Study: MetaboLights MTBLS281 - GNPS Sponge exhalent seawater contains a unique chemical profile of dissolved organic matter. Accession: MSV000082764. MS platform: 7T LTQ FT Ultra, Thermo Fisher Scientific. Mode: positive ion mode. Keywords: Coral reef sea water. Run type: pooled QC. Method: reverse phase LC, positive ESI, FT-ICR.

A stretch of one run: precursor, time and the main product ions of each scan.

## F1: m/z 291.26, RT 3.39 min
ProductMz: 128.064, 245.255, 246.130, 247.143, 248.216, 273.071, 274.083
int: 100, 3, 2, 5, 2, 16, 8

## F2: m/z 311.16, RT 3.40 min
ProductMz: 136.001, 152.920, 231.155, 232.089, 232.902, 237.012, 247.046, 249.068, 250.217, 250.998, 252.158, 265.132, 266.167, 267.060, 268.148, 275.069, 281.139, 283.060, 293.057, 294.084
int: 2, 12, 3, 2, 2, 2, 3, 10, 2, 6, 2, 9, 3, 12, 2, 11, 2, 5, 100, 17

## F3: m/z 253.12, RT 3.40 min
ProductMz: 138.990, 148.042, 154.141, 165.034, 166.093, 175.126, 179.042, 180.954, 191.129, 192.030, 192.996, 194.079, 195.004, 196.992, 205.976, 207.040, 208.177, 209.140, 211.015, 217.099, 221.047, 223.002, 224.125, 225.078, 234.092, 235.111, 236.044
int: 2, 2, 3, 3, 3, 2, 3, 2, 3, 4, 6, 4, 4, 4, 4, 43, 5, 10, 3, 8, 3, 3, 2, 10, 23, 100, 11

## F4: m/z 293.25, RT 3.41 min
ProductMz: 128.032, 129.029, 200.873, 230.879, 232.060, 233.059, 234.042, 247.098, 248.142, 249.114, 250.074, 257.127, 265.127, 275.053, 276.093
int: 100, 5, 2, 4, 3, 2, 2, 7, 3, 9, 2, 3, 2, 45, 14

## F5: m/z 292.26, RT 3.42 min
ProductMz: 128.060, 128.983, 192.029, 218.077, 218.999, 220.237, 222.102, 228.134, 230.207, 231.113, 232.037, 233.112, 246.067, 247.064, 248.024, 249.111, 256.148, 257.071, 264.212, 274.097, 275.022
int: 100, 75, 2, 2, 3, 3, 3, 2, 7, 4, 5, 4, 10, 6, 12, 5, 4, 3, 6, 55, 22

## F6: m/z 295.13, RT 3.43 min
ProductMz: 128.045, 129.076, 193.086, 206.147, 207.075, 216.168, 218.244, 220.149, 223.100, 231.189, 232.131, 233.136, 234.223, 235.142, 248.142, 249.062, 250.080, 251.106, 259.095, 263.288, 265.116, 267.094, 276.182, 277.041, 278.005, 285.773
int: 20, 21, 2, 3, 4, 2, 3, 3, 3, 3, 3, 7, 8, 6, 5, 13, 8, 15, 7, 2, 2, 4, 20, 100, 18, 3

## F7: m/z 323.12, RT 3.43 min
ProductMz: 233.179, 259.175, 261.189, 263.185, 277.119, 278.128, 279.121, 287.084, 288.015, 295.030, 305.127, 305.985
int: 2, 4, 9, 3, 13, 2, 13, 10, 3, 4, 100, 18

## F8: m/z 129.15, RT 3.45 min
ProductMz: 69.031, 70.997, 82.889, 83.973, 84.932, 86.872, 87.892, 96.921, 100.904, 111.934
int: 5, 13, 100, 80, 11, 47, 17, 21, 22, 37

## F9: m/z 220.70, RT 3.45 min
ProductMz: 111.009, 111.986, 125.096, 133.113, 135.087, 135.882, 137.075, 138.847, 146.170, 149.095, 150.066, 152.049, 159.002, 160.008, 161.070, 162.044, 163.129, 163.948, 165.041, 174.143, 175.078, 176.103, 177.034, 178.024, 179.146, 184.191, 188.144, 189.000, 190.116, 191.030, 192.161, 193.169, 202.062, 203.057, 204.171, 205.212
int: 3, 3, 3, 3, 3, 3, 5, 3, 3, 3, 8, 2, 2, 7, 12, 6, 4, 6, 5, 11, 19, 18, 12, 15, 15, 4, 3, 4, 5, 7, 20, 11, 66, 100, 12, 3

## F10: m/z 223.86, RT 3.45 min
ProductMz: 111.946, 119.958, 120.905, 128.127, 135.027, 139.103, 146.075, 148.132, 149.958, 151.056, 151.894, 160.052, 161.041, 162.190, 163.031, 164.022, 165.023, 167.968, 177.032, 178.162, 179.089, 180.057, 181.084, 182.008, 182.797, 187.194, 188.085, 193.059, 194.046, 195.133, 196.083, 205.080, 206.052, 207.080, 208.116, 214.838
int: 4, 67, 13, 5, 3, 3, 4, 4, 3, 4, 4, 4, 8, 7, 19, 12, 14, 23, 17, 20, 9, 18, 10, 5, 4, 4, 6, 7, 6, 15, 10, 85, 100, 42, 4, 4

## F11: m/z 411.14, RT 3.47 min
ProductMz: 230.857, 321.182, 347.010, 349.218, 350.140, 351.100, 365.149, 366.095, 367.106, 375.053, 376.333, 383.159, 392.228, 393.072, 394.038
int: 3, 2, 4, 7, 4, 4, 13, 6, 12, 9, 3, 5, 8, 100, 16

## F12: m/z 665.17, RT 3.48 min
ProductMz: 269.019, 299.738, 371.025, 420.216, 425.183, 426.152, 459.326, 467.051, 493.150, 506.155, 507.378, 516.102, 537.137, 539.388, 547.848, 550.135, 570.842, 577.246, 585.222, 601.173, 602.256, 603.726, 605.234, 611.066, 620.235, 621.180, 628.247, 629.186, 629.799, 630.326, 643.408, 646.335, 647.025, 647.862, 648.362, 655.986
int: 4, 3, 3, 4, 4, 4, 6, 6, 3, 6, 4, 14, 4, 7, 6, 3, 7, 9, 8, 9, 13, 4, 21, 4, 6, 23, 4, 19, 5, 4, 4, 7, 100, 15, 33, 7

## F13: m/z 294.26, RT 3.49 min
ProductMz: 128.021, 129.042, 190.077, 192.209, 195.989, 201.090, 204.145, 205.230, 206.175, 207.127, 212.151, 214.144, 216.023, 229.988, 231.196, 232.100, 233.121, 234.110, 234.971, 237.119, 246.119, 248.086, 249.113, 250.106, 251.159, 252.087, 253.055, 258.043, 258.964, 265.100, 266.061, 267.275, 276.090, 277.032, 277.736
int: 91, 76, 3, 2, 2, 3, 3, 2, 4, 4, 2, 3, 3, 5, 5, 9, 8, 19, 6, 3, 2, 20, 11, 25, 8, 2, 2, 9, 7, 2, 10, 2, 100, 52, 2

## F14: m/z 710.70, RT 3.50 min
ProductMz: 305.182, 308.876, 336.163, 340.211, 383.309, 405.396, 463.001, 481.254, 506.434, 532.979, 565.160, 575.346, 582.058, 588.250, 610.499, 611.936, 616.333, 621.979, 630.205, 631.087, 648.158, 649.004, 649.562, 651.367, 655.945, 657.749, 660.976, 664.100, 665.151, 666.209, 667.220, 674.038, 675.183, 692.045, 693.061, 693.998
int: 5, 5, 11, 8, 5, 6, 5, 10, 9, 6, 6, 14, 5, 4, 5, 6, 5, 8, 5, 9, 14, 9, 5, 7, 5, 12, 5, 18, 7, 21, 18, 20, 15, 100, 71, 10

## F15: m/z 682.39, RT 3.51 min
ProductMz: 282.218, 295.716, 311.197, 324.233, 363.326, 397.010, 420.892, 425.164, 430.849, 500.763, 541.695, 546.185, 581.158, 583.066, 593.162, 594.161, 595.278, 599.707, 600.295, 602.195, 604.207, 620.166, 628.067, 628.966, 637.083, 638.387, 646.161, 647.124, 648.390, 651.149, 659.420, 660.753, 663.539, 664.117, 665.090, 672.914
int: 5, 5, 10, 6, 4, 4, 4, 4, 7, 3, 7, 8, 9, 4, 12, 9, 4, 5, 4, 7, 4, 7, 14, 7, 8, 29, 27, 14, 4, 4, 8, 3, 7, 100, 46, 6

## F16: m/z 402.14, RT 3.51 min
ProductMz: 338.200, 339.143, 340.163, 341.074, 342.214, 343.134, 355.131, 356.173, 357.156, 358.104, 359.228, 366.094, 367.079, 383.210, 384.166, 385.068, 392.691
int: 7, 2, 3, 5, 4, 3, 2, 9, 5, 13, 3, 8, 12, 5, 100, 31, 3

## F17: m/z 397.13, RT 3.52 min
ProductMz: 264.201, 308.084, 333.159, 334.232, 334.992, 336.090, 337.061, 351.039, 352.010, 353.245, 354.143, 361.078, 362.270, 369.053, 378.114, 379.150, 380.084
int: 2, 3, 2, 2, 4, 4, 4, 14, 6, 12, 2, 12, 5, 2, 7, 100, 18

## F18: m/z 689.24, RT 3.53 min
ProductMz: 232.125, 252.071, 270.126, 333.178, 342.166, 394.298, 409.157, 422.105, 425.309, 426.136, 527.172, 539.578, 551.278, 563.537, 581.257, 590.659, 608.248, 618.544, 627.212, 628.990, 642.261, 643.802, 644.307, 645.205, 651.644, 652.156, 653.126, 654.162, 660.595, 663.184, 666.403, 669.599, 670.323, 671.261, 672.155, 674.195
int: 6, 4, 5, 4, 4, 13, 5, 3, 7, 4, 4, 4, 6, 5, 4, 6, 15, 5, 7, 5, 4, 8, 15, 44, 5, 4, 12, 5, 5, 5, 7, 7, 23, 100, 22, 5

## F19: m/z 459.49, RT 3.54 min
ProductMz: 260.106, 318.294, 319.239, 343.153, 344.064, 352.258, 354.929, 356.162, 370.969, 377.200, 378.128, 380.262, 385.113, 395.133, 396.091, 397.222, 398.058, 399.018, 400.014, 405.222, 405.978, 413.095, 414.102, 415.105, 416.185, 423.118, 424.120, 427.061, 428.293, 431.247, 441.077, 442.125, 443.149, 449.976, 450.992
int: 3, 3, 2, 2, 2, 2, 2, 5, 3, 3, 3, 3, 3, 2, 2, 14, 5, 6, 4, 7, 2, 6, 11, 18, 10, 14, 21, 4, 5, 2, 100, 74, 6, 5, 3

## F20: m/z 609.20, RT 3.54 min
ProductMz: 256.092, 286.234, 303.278, 326.063, 345.184, 349.280, 404.124, 423.156, 429.367, 449.518, 457.956, 491.357, 492.475, 503.151, 530.022, 535.543, 545.096, 547.193, 550.047, 555.260, 556.049, 564.139, 565.062, 565.575, 566.458, 573.150, 574.169, 578.203, 586.806, 590.307, 591.090, 591.726, 592.253, 599.758
int: 3, 2, 4, 2, 2, 3, 4, 2, 3, 3, 2, 3, 4, 3, 5, 2, 4, 7, 2, 3, 2, 2, 5, 9, 2, 15, 5, 3, 3, 6, 100, 8, 22, 8

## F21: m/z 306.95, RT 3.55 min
ProductMz: 162.018, 176.055, 177.104, 188.959, 205.058, 206.100, 217.109, 218.098, 220.960, 233.135, 242.176, 243.033, 244.204, 245.215, 246.057, 247.047, 248.183, 249.032, 260.150, 261.109, 262.132, 263.113, 264.102, 265.119, 270.114, 271.064, 272.035, 275.017, 276.016, 277.115, 278.174, 279.108, 288.028, 289.090, 290.080, 297.189
int: 3, 6, 4, 3, 3, 4, 4, 4, 4, 3, 5, 5, 3, 13, 9, 12, 5, 3, 10, 16, 20, 20, 5, 3, 5, 7, 4, 3, 4, 3, 6, 9, 65, 100, 10, 2

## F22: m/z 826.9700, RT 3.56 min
ProductMz: 260.050, 352.316, 354.282, 394.964, 411.027, 427.224, 438.155, 442.156, 452.266, 460.222, 467.054, 489.067, 555.416, 579.272, 619.367, 625.982, 632.209, 653.398, 677.421, 727.265, 732.286, 753.197, 762.147, 764.087, 765.281, 781.999, 783.377, 788.184, 789.957, 791.143, 792.055, 796.611, 807.966, 808.635, 809.219, 818.395
int: 10, 11, 12, 9, 13, 12, 12, 11, 10, 11, 10, 9, 14, 12, 10, 27, 10, 12, 17, 16, 30, 19, 11, 17, 26, 15, 61, 11, 29, 36, 10, 23, 100, 82, 60, 13

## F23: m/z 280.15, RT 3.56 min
ProductMz: 133.942, 162.144, 163.063, 163.931, 165.151, 176.052, 179.058, 190.107, 192.065, 194.097, 206.064, 207.028, 208.211, 216.055, 217.024, 218.022, 220.122, 221.121, 222.013, 234.142, 235.125, 236.062, 237.101, 238.041, 244.072, 247.997, 250.233, 252.055, 261.130, 262.082, 263.141
int: 3, 3, 2, 3, 3, 3, 3, 2, 3, 3, 3, 5, 3, 9, 3, 7, 12, 3, 4, 28, 5, 12, 4, 3, 7, 3, 2, 4, 4, 100, 18

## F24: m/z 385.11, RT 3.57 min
ProductMz: 295.220, 297.093, 313.248, 321.122, 323.141, 325.130, 331.161, 339.055, 340.186, 341.222, 348.949, 350.016, 356.148, 366.232, 367.109, 368.063, 376.068
int: 2, 2, 2, 3, 8, 4, 2, 13, 4, 9, 13, 3, 3, 4, 100, 15, 2

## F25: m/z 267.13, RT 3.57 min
ProductMz: 149.059, 165.071, 179.032, 180.922, 192.901, 205.196, 206.038, 207.091, 221.014, 222.143, 223.029, 225.084, 231.120, 239.013, 249.080, 250.051, 257.915
int: 2, 4, 2, 3, 2, 5, 2, 7, 14, 5, 18, 3, 3, 6, 100, 14, 4

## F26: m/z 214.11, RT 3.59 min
ProductMz: 121.976, 125.964, 150.083, 154.056, 158.014, 167.013, 168.055, 178.080, 185.996, 194.945, 196.036, 196.965
int: 20, 4, 8, 11, 3, 2, 100, 3, 4, 2, 56, 2

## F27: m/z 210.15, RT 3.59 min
ProductMz: 95.994, 124.103, 135.987, 137.089, 137.898, 150.001, 151.133, 154.073, 164.088, 165.064, 166.129, 167.082, 168.079, 178.114, 180.167, 180.991, 182.079, 182.990, 192.056, 193.125, 200.964
int: 4, 2, 5, 2, 2, 15, 3, 5, 26, 3, 17, 4, 12, 4, 3, 3, 12, 5, 100, 19, 10

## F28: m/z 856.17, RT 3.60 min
ProductMz: 293.305, 366.293, 406.910, 452.269, 471.176, 519.150, 598.323, 599.147, 613.229, 614.250, 626.974, 647.416, 655.975, 676.203, 681.336, 687.369, 707.228, 711.155, 724.348, 726.210, 741.347, 756.238, 765.498, 766.583, 793.145, 794.366, 806.063, 812.282, 815.858, 820.178, 824.919, 836.823, 837.744, 838.322, 839.514, 846.282
int: 33, 17, 25, 61, 20, 37, 17, 22, 29, 30, 31, 28, 32, 20, 36, 25, 28, 51, 22, 18, 69, 26, 32, 18, 51, 68, 23, 36, 100, 78, 43, 97, 64, 82, 25, 26

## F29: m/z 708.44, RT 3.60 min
ProductMz: 319.201, 343.168, 345.166, 379.952, 408.173, 449.181, 488.566, 513.549, 564.504, 593.378, 604.263, 608.129, 609.171, 610.663, 611.649, 620.495, 633.972, 637.125, 646.237, 647.415, 648.127, 649.188, 655.196, 664.240, 665.127, 667.840, 671.853, 673.087, 676.865, 682.793, 689.954, 690.586, 691.210, 696.614, 698.715, 699.223
int: 5, 5, 4, 6, 4, 4, 6, 5, 4, 5, 4, 6, 7, 10, 8, 6, 4, 5, 18, 6, 7, 7, 7, 20, 6, 6, 6, 15, 4, 5, 100, 13, 35, 8, 12, 6

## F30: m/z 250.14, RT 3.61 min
ProductMz: 163.137, 164.169, 176.129, 176.952, 178.110, 186.134, 188.027, 189.209, 190.021, 191.093, 192.104, 204.104, 205.069, 206.095, 206.983, 208.246, 214.023, 215.009, 217.903, 220.087, 221.146, 222.204, 231.220, 232.123, 233.039, 235.091
int: 6, 4, 3, 2, 3, 5, 3, 3, 12, 3, 3, 20, 7, 12, 4, 5, 3, 3, 3, 3, 2, 10, 5, 100, 24, 3

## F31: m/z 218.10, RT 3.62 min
ProductMz: 112.895, 125.888, 131.016, 138.086, 140.016, 144.054, 146.145, 147.041, 147.917, 155.938, 156.984, 158.078, 162.085, 164.097, 167.932, 170.054, 172.008, 173.154, 174.161, 175.052, 176.084, 182.064, 182.923, 185.993, 187.179, 187.945, 188.993, 190.007, 199.037, 199.999, 200.946, 202.991, 208.923
int: 3, 18, 2, 10, 5, 5, 4, 3, 3, 2, 3, 11, 5, 2, 56, 2, 16, 3, 12, 4, 22, 4, 4, 31, 4, 3, 8, 26, 4, 100, 26, 4, 18

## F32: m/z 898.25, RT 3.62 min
ProductMz: 354.080, 382.041, 403.260, 404.974, 444.114, 483.170, 488.094, 489.365, 502.282, 507.084, 549.505, 622.517, 627.135, 636.336, 658.423, 678.344, 682.792, 708.376, 709.418, 743.911, 767.132, 774.041, 791.329, 810.029, 816.504, 818.535, 844.498, 848.147, 852.201, 853.777, 854.421, 856.460, 862.106, 879.372, 879.991, 882.910
int: 22, 8, 13, 13, 8, 9, 10, 11, 12, 9, 12, 17, 15, 17, 8, 14, 34, 8, 18, 33, 18, 9, 9, 10, 34, 9, 9, 12, 21, 16, 44, 16, 29, 96, 100, 12

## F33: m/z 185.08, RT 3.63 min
ProductMz: 59.982, 97.064, 110.996, 115.048, 121.040, 124.013, 124.949, 125.880, 126.968, 139.076, 140.072, 140.944, 142.024, 143.006, 143.914, 149.034, 152.991, 155.029, 157.126, 157.972, 162.088, 165.885, 166.998, 168.040
int: 2, 5, 3, 4, 3, 3, 10, 3, 5, 25, 8, 8, 6, 10, 9, 17, 5, 3, 19, 5, 3, 5, 100, 18

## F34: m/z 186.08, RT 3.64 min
ProductMz: 87.922, 98.026, 112.124, 114.030, 124.007, 125.956, 127.043, 128.146, 129.965, 138.009, 140.021, 142.003, 144.092, 150.049, 153.959, 155.045, 155.933, 158.070, 167.983, 168.955
int: 7, 5, 4, 2, 4, 27, 7, 3, 5, 5, 26, 13, 22, 4, 8, 2, 2, 9, 100, 9

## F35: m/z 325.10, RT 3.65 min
ProductMz: 193.165, 261.045, 263.155, 264.171, 265.003, 268.143, 269.151, 279.104, 280.025, 281.143, 289.154, 293.148, 295.039, 297.172, 306.374, 307.102, 308.040, 325.104
int: 2, 3, 4, 2, 3, 39, 24, 9, 4, 14, 5, 2, 3, 4, 5, 100, 15, 10

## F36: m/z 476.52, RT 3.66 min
ProductMz: 315.222, 359.032, 369.079, 388.029, 394.241, 395.222, 396.194, 397.122, 399.159, 401.106, 404.196, 412.212, 413.173, 414.262, 415.329, 416.131, 417.108, 417.973, 418.914, 422.301, 423.038, 430.087, 431.193, 432.192, 433.118, 440.156, 441.005, 442.198, 446.172, 448.265, 458.034, 458.990, 460.177
int: 2, 2, 3, 4, 3, 2, 6, 3, 3, 2, 2, 3, 3, 7, 6, 2, 3, 3, 2, 5, 7, 8, 7, 22, 12, 14, 30, 4, 3, 3, 100, 76, 5

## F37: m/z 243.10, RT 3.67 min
ProductMz: 98.898, 127.064, 151.031, 156.064, 160.908, 164.802, 168.062, 169.185, 171.164, 179.151, 181.985, 183.052, 184.115, 186.231, 193.211, 196.094, 197.138, 198.100, 199.086, 201.047, 202.210, 207.210, 211.111, 213.165, 214.995, 224.215, 225.077, 226.068
int: 5, 9, 2, 3, 3, 3, 2, 3, 5, 2, 7, 9, 3, 2, 2, 6, 23, 8, 10, 6, 2, 10, 5, 3, 11, 15, 100, 21

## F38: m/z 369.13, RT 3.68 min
ProductMz: 208.242, 278.966, 289.233, 305.126, 306.089, 307.107, 308.154, 309.076, 322.122, 323.055, 324.138, 325.150, 332.134, 333.003, 334.095, 337.132, 341.151, 350.134, 351.103, 352.072, 359.976, 369.128
int: 3, 3, 3, 3, 4, 4, 4, 5, 3, 15, 7, 11, 3, 14, 5, 3, 3, 26, 100, 19, 2, 4

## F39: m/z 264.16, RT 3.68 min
ProductMz: 178.074, 190.002, 191.041, 192.150, 196.085, 202.040, 203.971, 205.143, 206.094, 218.036, 218.981, 220.075, 222.249, 228.060, 232.102, 236.240, 246.115, 247.116, 264.164
int: 5, 2, 3, 2, 3, 5, 5, 3, 2, 14, 5, 15, 6, 4, 2, 7, 100, 15, 28

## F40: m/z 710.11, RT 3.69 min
ProductMz: 277.189, 311.151, 330.185, 368.820, 518.333, 525.963, 539.444, 549.218, 581.522, 583.318, 619.239, 620.264, 628.224, 629.250, 630.303, 633.376, 645.328, 646.356, 648.102, 649.262, 650.318, 653.076, 656.057, 664.070, 665.332, 666.058, 673.008, 673.991, 674.581, 677.725, 687.301, 691.181, 692.174, 693.077, 700.450, 701.248
int: 7, 5, 7, 5, 8, 4, 4, 6, 6, 5, 4, 5, 5, 5, 9, 4, 5, 7, 14, 6, 15, 7, 16, 8, 20, 13, 8, 15, 7, 6, 8, 49, 100, 5, 8, 4
